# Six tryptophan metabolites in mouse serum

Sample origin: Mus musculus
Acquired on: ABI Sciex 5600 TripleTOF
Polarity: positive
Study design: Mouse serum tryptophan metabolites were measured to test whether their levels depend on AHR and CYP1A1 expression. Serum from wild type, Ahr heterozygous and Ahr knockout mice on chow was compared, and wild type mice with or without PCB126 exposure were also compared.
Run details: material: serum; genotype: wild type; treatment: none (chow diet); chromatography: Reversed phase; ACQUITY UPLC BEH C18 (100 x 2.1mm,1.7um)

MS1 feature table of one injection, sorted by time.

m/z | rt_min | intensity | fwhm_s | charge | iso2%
86.0602 | 2.20 | 5.7e2 | 16 | - | -
312.1623 | 2.20 | 1.7e2 | 28 | - | -
109.0748 | 2.25 | 1.1e3 | 16 | - | -
445.1787 | 2.25 | 1.1e3 | 13 | - | -
374.0659 | 2.25 | 5.2e2 | 13 | - | -
329.1405 | 2.25 | 3.6e2 | 23 | - | -
232.0250 | 2.25 | 3.2e2 | 31 | - | -
353.0899 | 2.25 | 2.7e2 | 36 | - | -
341.0911 | 2.25 | 2.5e2 | 21 | - | -
351.1800 | 2.29 | 1.0e3 | 13 | - | -
140.0673 | 2.29 | 4.7e2 | 21 | - | -
146.0587 | 2.29 | 1.8e2 | 10 | - | -
59.0490 | 2.29 | 1.6e2 | 39 | - | -
199.0830 | 2.33 | 7.3e2 | 16 | - | -
354.1986 | 2.33 | 5.2e2 | 10 | - | -
221.0931 | 2.33 | 3.4e2 | 13 | - | -
163.7565 | 2.33 | 2.4e2 | 13 | - | -
198.7394 | 2.38 | 3.1e2 | 18 | - | -
55.0120 | 2.38 | 2.1e2 | 16 | - | -
56.9408 | 2.38 | 1.3e2 | 23 | - | -
208.9440 | 2.42 | 9.7e1 | 18 | - | -
308.0875 | 2.46 | 1.6e3 | 18 | - | -
613.1585 | 2.46 | 7.4e2 | 26 | - | -
159.5762 | 2.46 | 2.5e2 | 16 | - | -
79.0203 | 2.46 | 2.5e2 | 28 | - | -
371.0995 | 2.46 | 2.2e2 | 52 | - | -
143.9580 | 2.46 | 1.4e2 | 28 | - | -
271.0912 | 2.51 | 1.1e3 | 8 | - | -
221.0907 | 2.51 | 6.9e2 | 8 | - | -
308.1319 | 2.51 | 3.8e2 | 13 | - | -
484.1150 | 2.51 | 3.0e2 | 13 | - | -
400.1307 | 2.51 | 2.7e2 | 13 | - | -
161.0951 | 2.51 | 9.3e1 | 26 | - | -
316.1359 | 2.55 | 2.0e3 | 8 | - | -
641.1522 | 2.55 | 1.4e3 | 13 | 1 | 32
262.0126 | 2.55 | 1.1e3 | 13 | - | -
317.1354 | 2.55 | 1.1e3 | 10 | - | -
652.1655 | 2.55 | 7.3e2 | 8 | - | -
191.0809 | 2.55 | 5.6e2 | 21 | - | -
326.5891 | 2.55 | 5.3e2 | 10 | 2 | -
